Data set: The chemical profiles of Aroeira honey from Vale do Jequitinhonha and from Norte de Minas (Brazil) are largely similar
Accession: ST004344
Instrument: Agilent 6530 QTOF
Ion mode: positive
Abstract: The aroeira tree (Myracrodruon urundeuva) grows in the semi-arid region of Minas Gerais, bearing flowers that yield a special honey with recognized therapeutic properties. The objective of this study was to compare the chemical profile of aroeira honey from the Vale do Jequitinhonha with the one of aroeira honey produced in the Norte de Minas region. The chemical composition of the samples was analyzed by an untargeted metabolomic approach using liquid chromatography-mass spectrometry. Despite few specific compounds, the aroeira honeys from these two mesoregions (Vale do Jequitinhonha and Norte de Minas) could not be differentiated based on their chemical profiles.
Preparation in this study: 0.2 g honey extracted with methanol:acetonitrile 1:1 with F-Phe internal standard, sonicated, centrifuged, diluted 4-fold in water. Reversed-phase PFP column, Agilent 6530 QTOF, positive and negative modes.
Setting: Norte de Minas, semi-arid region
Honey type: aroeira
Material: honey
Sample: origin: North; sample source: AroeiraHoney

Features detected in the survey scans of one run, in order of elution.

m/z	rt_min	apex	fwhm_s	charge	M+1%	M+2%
149.056	4.49	1.6e3	4	-	-	-
120.954	4.51	2.0e3	44	-	-	-
419.314	4.51	1.3e3	11	-	-	-
280.117	4.52	1.1e3	6	-	-	-
297.242	4.53	1.2e3	9	-	-	-
129.056	4.55	1.1e3	5	-	-	-
100.933	4.57	2.1e3	32	-	-	-
258.133	4.57	1.9e3	4	-	-	-
126.949	4.58	1.3e3	18	-	-	-
248.148	4.58	1.1e3	10	-	-	-
165.902	4.59	1.2e3	5	-	-	-
339.127	4.60	3.0e3	13	-	-	-
258.136	4.61	1.4e3	10	-	-	-
109.944	4.64	1.9e3	3	-	-	-
353.304	4.64	1.7e3	23	-	-	-
125.927	4.64	1.4e3	2	-	-	-
297.239	4.65	2.7e3	4	-	-	-
122.096	4.65	2.7e3	7	-	-	-
329.173	4.65	2.4e3	3	-	-	-
315.156	4.65	1.9e3	5	-	-	-
255.270	4.65	1.2e3	8	-	-	-
133.064	4.65	1.1e3	5	-	-	-
179.070	4.66	1.2e3	3	-	-	-
273.183	4.67	1.5e3	5	-	-	-
119.034	4.67	1.4e3	3	-	-	-
152.903	4.67	1.7e3	25	-	-	-
167.034	4.67	1.2e3	14	-	-	-
316.999	4.67	1.1e3	8	-	-	-
234.149	4.69	1.1e3	8	-	-	-
241.944	4.70	2.3e3	77	-	-	-
219.016	4.70	1.1e3	7	-	-	-
419.318	4.71	1.1e3	15	-	-	-
152.983	4.72	1.5e3	5	-	-	-
137.965	4.73	1.2e3	12	-	-	-
133.927	4.73	2.0e3	37	-	-	-
328.130	4.74	2.8e3	22	-	-	-
280.118	4.76	2.9e3	25	-	-	-
126.968	4.76	1.1e3	13	-	-	-
230.139	4.77	4.5e3	35	-	-	-
110.070	4.77	1.5e3	24	-	-	-
441.802	4.78	1.4e3	41	1	47	-
114.949	4.78	1.4e3	5	-	-	-
278.150	4.78	1.2e3	16	-	-	-
298.129	4.80	2.0e3	15	-	-	-
126.971	4.80	1.2e3	3	-	-	-
265.024	4.81	2.3e3	12	-	-	-
140.955	4.83	1.3e3	4	-	-	-
141.958	4.84	1.2e3	29	-	-	-
118.919	4.84	3.9e3	181	-	-	-
366.116	4.84	3.2e3	22	-	-	-
128.049	4.84	1.5e3	8	-	-	-
237.087	4.85	3.8e3	7	-	-	-
122.097	4.85	3.6e3	3	-	-	-
122.965	4.85	2.0e3	2	-	-	-
109.944	4.85	1.8e3	4	-	-	-
121.029	4.86	3.0e3	10	-	-	-
329.174	4.86	2.2e3	10	-	-	-
148.042	4.88	1.3e3	5	-	-	-
147.063	4.89	3.4e3	9	-	-	-
315.160	4.89	1.6e3	9	-	-	-
259.070	4.89	1.3e3	4	-	-	-
127.073	4.90	1.3e3	6	-	-	-
308.113	4.91	4.2e3	22	1	26	15
204.060	4.92	1.6e3	10	-	-	-
278.104	4.92	1.1e3	10	-	-	-
300.145	4.93	3.3e3	33	-	-	-
132.102	4.93	2.6e3	10	-	-	-
425.195	4.94	1.4e3	4	-	-	-
283.136	4.94	1.1e3	15	-	-	-
116.932	4.94	1.3e3	6	-	-	-
109.944	4.94	1.2e3	9	-	-	-
128.071	4.94	1.1e3	5	-	-	-
311.115	4.94	1.1e3	5	-	-	-
119.086	4.95	1.3e3	8	-	-	-
128.951	4.96	3.5e3	140	-	-	-
226.046	4.97	1.8e3	6	-	-	-
118.065	4.98	3.7e3	5	-	-	-
109.065	4.98	2.9e3	7	-	-	-
232.132	4.98	2.0e3	4	1	23	-
103.055	4.98	1.8e3	10	-	-	-
365.105	4.98	1.8e3	16	-	-	-
126.949	4.98	1.1e3	13	-	-	-
137.060	4.99	4.7e3	8	1	16	-
107.050	4.99	3.6e3	8	1	14	-
329.085	5.00	5.3e3	11	-	-	-
282.134	5.00	5.1e3	33	-	-	-
220.029	5.00	1.8e3	9	-	-	-
278.152	5.00	1.5e3	5	-	-	-
108.081	5.01	1.2e3	7	-	-	-
122.023	5.03	1.5e3	3	-	-	-
122.025	5.05	1.3e3	9	-	-	-
194.084	5.05	1.1e3	21	-	-	-
194.115	5.05	1.2e3	5	-	-	-
241.158	5.05	1.1e3	6	-	-	-
143.034	5.07	2.3e3	19	-	-	-
100.957	5.07	2.0e3	45	-	-	-
232.152	5.07	1.5e3	4	-	-	-
315.154	5.07	1.2e3	9	-	-	-
167.033	5.08	1.6e3	45	-	-	-
216.121	5.08	1.3e3	7	-	-	-
298.131	5.09	1.2e3	10	-	-	-
127.039	5.10	2.8e3	53	-	-	-
248.150	5.10	2.5e3	36	-	-	-
316.992	5.10	1.1e3	2	-	-	-
316.137	5.11	1.7e3	18	-	-	-
140.958	5.11	1.5e3	11	-	-	-
126.968	5.11	1.1e3	5	-	-	-
229.155	5.12	3.6e3	59	-	-	-
295.159	5.13	2.2e3	20	-	-	-
105.034	5.13	1.3e3	7	-	-	-
106.066	5.14	4.4e3	4	-	-	-
275.110	5.14	3.0e3	12	-	-	-
122.096	5.14	2.4e3	4	-	-	-
122.967	5.14	1.7e3	16	-	-	-
297.239	5.14	1.6e3	6	-	-	-
258.134	5.16	3.9e3	34	-	-	-
259.137	5.16	1.3e3	13	-	-	-
115.038	5.16	1.1e3	5	-	-	-
116.931	5.18	1.7e3	25	-	-	-
216.124	5.18	1.2e3	13	-	-	-
371.314	5.18	1.1e3	11	-	-	-
141.004	5.20	1.3e3	2	-	-	-
112.955	5.21	1.7e3	19	-	-	-
506.188	5.22	3.0e3	13	-	-	-
297.241	5.22	1.5e3	13	-	-	-
189.068	5.22	1.4e3	4	-	-	-
124.039	5.23	1.3e3	10	-	-	-
314.122	5.23	1.1e3	8	-	-	-
140.985	5.23	1.1e3	12	-	-	-
166.960	5.25	1.4e3	19	-	-	-
286.091	5.26	1.1e3	4	-	-	-
273.185	5.27	1.2e3	17	-	-	-
150.091	5.28	4.2e3	5	-	-	-
109.944	5.28	1.8e3	3	-	-	-
255.271	5.28	1.6e3	3	-	-	-
121.101	5.28	1.2e3	5	-	-	-
122.096	5.29	2.9e3	4	-	-	-
121.029	5.29	2.7e3	23	-	-	-
297.241	5.29	2.6e3	5	-	-	-
161.060	5.29	2.5e3	5	-	-	-
315.157	5.29	2.0e3	5	-	-	-
125.023	5.29	1.4e3	21	-	-	-
579.292	5.29	1.2e3	3	-	-	-
132.044	5.29	1.1e3	6	-	-	-
329.171	5.30	2.0e3	15	1	30	-
203.080	5.30	1.5e3	5	-	-	-
230.139	5.30	1.5e3	7	-	-	-
175.086	5.30	1.3e3	5	-	-	-
296.114	5.30	1.1e3	9	-	-	-
130.065	5.31	1.8e3	12	-	-	-
325.270	5.31	1.3e3	5	-	-	-
441.800	5.33	1.4e3	10	1	38	-
248.148	5.33	1.3e3	5	-	-	-
175.917	5.33	1.2e3	7	-	-	-
158.061	5.34	1.4e3	8	-	-	-
122.968	5.36	1.6e3	54	-	-	-
141.959	5.37	1.2e3	16	-	-	-
144.102	5.38	1.9e3	22	-	-	-
181.098	5.38	1.2e3	5	-	-	-
235.168	5.38	1.4e3	6	-	-	-
241.155	5.39	3.3e3	26	-	-	-
279.159	5.39	2.2e3	9	-	-	-
158.154	5.39	1.4e3	7	-	-	-
284.150	5.39	1.4e3	5	-	-	-
109.944	5.39	1.3e3	3	-	-	-
151.030	5.39	1.2e3	10	-	-	-
178.097	5.40	1.7e3	8	-	-	-
456.208	5.41	1.9e3	22	1	26	-
394.299	5.41	1.2e3	6	-	-	-
237.087	5.42	4.4e3	4	-	-	-
128.049	5.42	1.7e3	5	-	-	-
126.968	5.42	1.2e3	19	-	-	-
122.054	5.42	1.1e3	7	-	-	-
329.084	5.43	1.4e3	10	-	-	-
259.071	5.43	1.2e3	8	-	-	-
118.065	5.43	1.1e3	8	-	-	-
219.076	5.43	1.2e3	6	-	-	-
182.996	5.44	2.5e3	5	-	-	-
478.389	5.44	1.3e3	4	-	-	-
371.315	5.44	1.1e3	27	-	-	-
107.050	5.44	1.1e3	8	-	-	-
204.058	5.45	1.2e3	5	-	-	-
140.986	5.45	1.1e3	17	-	-	-
145.049	5.45	1.1e3	4	-	-	-
365.108	5.46	1.3e3	15	-	-	-
194.081	5.48	1.6e3	7	-	-	-
329.174	5.50	1.5e3	5	-	-	-
221.092	5.52	1.2e3	5	-	-	-
127.071	5.53	1.3e3	5	-	-	-
179.070	5.53	1.2e3	6	-	-	-
291.071	5.54	1.1e3	7	-	-	-
441.298	5.54	1.1e3	19	-	-	-
412.217	5.54	1.6e3	8	-	-	-
286.130	5.54	1.3e3	8	-	-	-
263.104	5.54	1.2e3	6	-	-	-
170.996	5.55	1.4e3	37	-	-	-
405.129	5.55	1.2e3	4	-	-	-
203.083	5.55	1.1e3	6	-	-	-
312.146	5.56	1.4e3	4	-	-	-
233.157	5.57	1.8e3	9	-	-	-
126.949	5.58	1.3e3	4	-	-	-
131.930	5.59	4.6e3	172	-	-	-
134.893	5.59	1.6e3	17	-	-	-
170.082	5.59	1.1e3	5	-	-	-
103.054	5.60	3.4e3	5	-	-	-
206.094	5.60	1.5e3	4	-	-	-
160.088	5.60	1.3e3	4	-	-	-
152.107	5.62	1.4e3	6	-	-	-
125.023	5.62	1.1e3	5	-	-	-
365.134	5.62	1.1e3	5	-	-	-
441.803	5.63	1.2e3	10	-	-	-
122.096	5.64	3.5e3	3	-	-	-
121.029	5.64	3.5e3	9	-	-	-
102.128	5.64	2.2e3	41	-	-	-
315.155	5.64	2.0e3	5	-	-	-
109.943	5.64	1.8e3	3	-	-	-
279.157	5.64	1.5e3	5	-	-	-
124.039	5.64	1.4e3	6	-	-	-
125.927	5.64	1.2e3	2	-	-	-
329.173	5.65	2.4e3	6	-	-	-
297.240	5.65	2.3e3	7	-	-	-
279.160	5.65	2.3e3	12	-	-	-
339.156	5.65	1.7e3	7	-	-	-
118.065	5.65	1.2e3	7	-	-	-
924.014	5.65	1.2e3	4	-	-	-
275.111	5.65	3.4e3	6	-	-	-
149.055	5.65	2.3e3	5	-	-	-
255.269	5.65	1.2e3	6	-	-	-
161.060	5.66	2.8e3	9	-	-	-
229.059	5.67	1.5e3	4	-	-	-
315.158	5.67	1.5e3	9	-	-	-
254.995	5.67	1.3e3	13	-	-	-
256.116	5.69	1.3e3	3	-	-	-
320.113	5.70	3.4e3	6	1	22	-
138.964	5.70	2.1e3	55	-	-	-
231.077	5.71	2.9e3	5	-	-	-
130.065	5.72	2.5e3	5	-	-	-
240.943	5.72	2.5e3	22	-	-	-
152.981	5.73	1.7e3	85	-	-	-
244.943	5.73	1.4e3	3	-	-	-
158.996	5.73	1.2e3	7	-	-	-
175.084	5.73	1.1e3	6	-	-	-
478.389	5.74	3.9e3	6	-	-	-
129.102	5.74	1.3e3	5	-	-	-
174.992	5.74	1.3e3	24	-	-	-
234.149	5.75	1.3e3	18	-	-	-
458.417	5.75	1.1e3	6	-	-	-
116.931	5.76	1.9e3	11	-	-	-
139.005	5.76	1.7e3	4	-	-	-
479.393	5.76	1.4e3	6	-	-	-
270.134	5.77	2.1e3	7	-	-	-
166.958	5.78	1.2e3	8	-	-	-
176.091	5.78	1.2e3	11	-	-	-
100.956	5.79	1.7e3	54	-	-	-
158.154	5.80	1.5e3	19	-	-	-
252.123	5.81	2.0e3	24	-	-	-
137.059	5.81	1.2e3	3	-	-	-
254.139	5.81	1.6e3	4	-	-	-
251.169	5.82	2.5e3	20	-	-	-
122.097	5.84	3.6e3	5	-	-	-
121.029	5.84	2.5e3	3	-	-	-
297.241	5.84	2.1e3	5	-	-	-
109.944	5.84	1.9e3	4	-	-	-
255.268	5.84	1.9e3	5	-	-	-
124.039	5.84	1.6e3	8	-	-	-
134.941	5.84	1.3e3	6	-	-	-
273.182	5.84	1.3e3	6	-	-	-
110.071	5.85	1.9e3	16	-	-	-
279.162	5.85	1.8e3	7	-	-	-
315.157	5.85	1.6e3	2	-	-	-
179.071	5.86	1.5e3	10	-	-	-
322.129	5.88	4.3e3	5	1	24	-
166.960	5.88	1.4e3	4	-	-	-
315.160	5.88	1.3e3	4	-	-	-
109.102	5.88	1.2e3	3	-	-	-
339.155	5.89	3.1e3	5	-	-	-
262.108	5.89	1.8e3	5	-	-	-
170.995	5.89	1.5e3	22	-	-	-
188.107	5.89	1.2e3	4	-	-	-
543.184	5.91	1.7e3	3	1	32	-
132.045	5.91	1.3e3	5	-	-	-
160.076	5.92	5.2e3	5	-	-	-
130.065	5.92	1.6e3	7	-	-	-
263.093	5.92	1.6e3	5	-	-	-
177.103	5.92	1.4e3	5	-	-	-
167.036	5.92	1.2e3	3	-	-	-
161.079	5.92	1.2e3	4	-	-	-
383.146	5.92	3.4e3	6	-	-	-
141.958	5.92	1.6e3	40	-	-	-
292.119	5.92	1.2e3	5	-	-	-
154.973	5.92	1.1e3	5	-	-	-
279.158	5.94	1.6e3	9	-	-	-
123.045	5.95	3.7e3	4	-	-	-
353.171	5.95	2.2e3	7	-	-	-
351.121	5.95	1.8e3	3	-	-	-
147.045	5.95	1.4e3	6	-	-	-
254.995	5.95	1.1e3	15	-	-	-
165.054	5.96	5.3e3	4	1	16	-
119.049	5.96	1.5e3	5	-	-	-
140.957	5.96	1.3e3	46	-	-	-
216.980	5.97	1.4e3	6	-	-	-
365.106	5.97	1.3e3	33	-	-	-
129.102	5.97	1.1e3	16	-	-	-
135.044	5.98	1.8e3	20	-	-	-
381.145	5.99	2.4e3	25	1	37	-
150.055	5.99	1.4e3	4	-	-	-
313.091	5.99	1.1e3	6	-	-	-
194.081	6.00	1.2e3	6	-	-	-
126.967	6.01	1.4e3	10	-	-	-
338.121	6.01	1.3e3	4	-	-	-
174.101	6.02	1.4e3	4	-	-	-
122.053	6.02	1.3e3	9	-	-	-
266.101	6.02	1.2e3	5	-	-	-
234.156	6.05	1.4e3	9	-	-	-
252.127	6.05	1.1e3	4	-	-	-
207.031	6.06	1.1e3	8	-	-	-
166.959	6.07	1.2e3	22	-	-	-
511.190	6.08	2.1e3	4	1	31	-
162.130	6.08	1.4e3	18	-	-	-
391.284	6.08	5.2e3	19	-	-	-
393.297	6.08	3.5e3	14	1	26	-
414.270	6.08	2.2e3	32	1	24	-
353.302	6.08	1.8e3	18	1	22	-
105.034	6.08	1.6e3	5	-	-	-
166.123	6.08	1.2e3	4	-	-	-
429.244	6.08	1.2e3	4	-	-	-
122.096	6.09	4.9e3	2	-	-	-
279.160	6.09	2.4e3	6	-	-	-
109.944	6.09	2.0e3	3	-	-	-
167.034	6.09	1.6e3	10	-	-	-
441.297	6.09	1.4e3	23	-	-	-
124.038	6.09	1.1e3	7	-	-	-
121.029	6.10	3.6e3	8	-	-	-
109.102	6.10	1.7e3	3	-	-	-
579.291	6.10	1.3e3	3	-	-	-
170.994	6.10	1.1e3	9	-	-	-
329.172	6.11	2.6e3	7	-	-	-
315.157	6.11	2.0e3	10	-	-	-
111.045	6.12	1.7e3	7	-	-	-
179.072	6.12	1.1e3	8	-	-	-
243.181	6.13	4.5e3	3	1	13	-
297.241	6.13	2.2e3	12	-	-	-
144.102	6.13	1.2e3	29	-	-	-
110.070	6.13	1.3e3	19	-	-	-
308.115	6.13	1.1e3	6	-	-	-
136.061	6.14	2.2e3	5	-	-	-
282.120	6.14	1.8e3	3	-	-	-
392.282	6.14	1.5e3	3	-	-	-
150.079	6.15	1.3e3	4	-	-	-
490.192	6.16	4.0e3	8	1	28	-
194.118	6.16	3.3e3	30	-	-	-
161.060	6.16	2.1e3	10	-	-	-
311.074	6.16	1.4e3	4	-	-	-
365.132	6.17	1.4e3	4	-	-	-
313.088	6.18	1.7e3	5	-	-	-
173.071	6.19	3.9e3	5	-	-	-
180.102	6.19	1.6e3	10	-	-	-
141.958	6.19	1.5e3	10	-	-	-
412.218	6.21	1.8e3	8	-	-	-
107.049	6.21	1.6e3	7	-	-	-
318.155	6.22	2.0e3	6	-	-	-
351.121	6.23	4.3e3	5	-	-	-
114.950	6.23	1.1e3	10	-	-	-
208.097	6.24	1.8e3	7	-	-	-
120.081	6.24	4.1e3	6	-	-	-
220.098	6.24	3.5e3	3	-	-	-
274.107	6.24	3.2e3	6	-	-	-
166.086	6.24	2.9e3	5	-	-	-
174.091	6.24	1.8e3	5	-	-	-
105.071	6.24	1.7e3	5	-	-	-
265.127	6.24	1.6e3	6	-	-	-
330.147	6.24	1.3e3	8	-	-	-
159.068	6.24	1.2e3	5	-	-	-
246.044	6.24	1.1e3	3	-	-	-
325.272	6.24	1.1e3	8	-	-	-
244.097	6.25	2.9e3	5	-	-	-
132.081	6.27	4.9e3	5	1	17	-
143.073	6.27	1.9e3	4	-	-	-
324.144	6.27	1.7e3	5	-	-	-
323.125	6.28	1.9e3	5	-	-	-
142.064	6.28	1.4e3	4	-	-	-
140.957	6.28	1.3e3	5	-	-	-
115.055	6.28	1.2e3	6	-	-	-
174.993	6.28	1.1e3	9	-	-	-
119.051	6.28	1.1e3	10	-	-	-
117.059	6.28	1.1e3	4	-	-	-
131.070	6.29	1.5e3	5	-	-	-
136.075	6.29	1.3e3	6	-	-	-
117.056	6.29	1.1e3	4	-	-	-
153.041	6.29	1.1e3	6	-	-	-
216.123	6.30	1.3e3	2	-	-	-
220.097	6.30	1.1e3	3	-	-	-
442.172	6.30	1.1e3	6	-	-	-
441.802	6.32	1.2e3	36	-	-	-
170.998	6.33	1.5e3	15	-	-	-
339.156	6.34	3.0e3	5	-	-	-
293.126	6.35	1.2e3	3	-	-	-
175.193	6.35	1.2e3	5	-	-	-
122.097	6.37	3.8e3	5	-	-	-
109.944	6.37	2.0e3	3	-	-	-
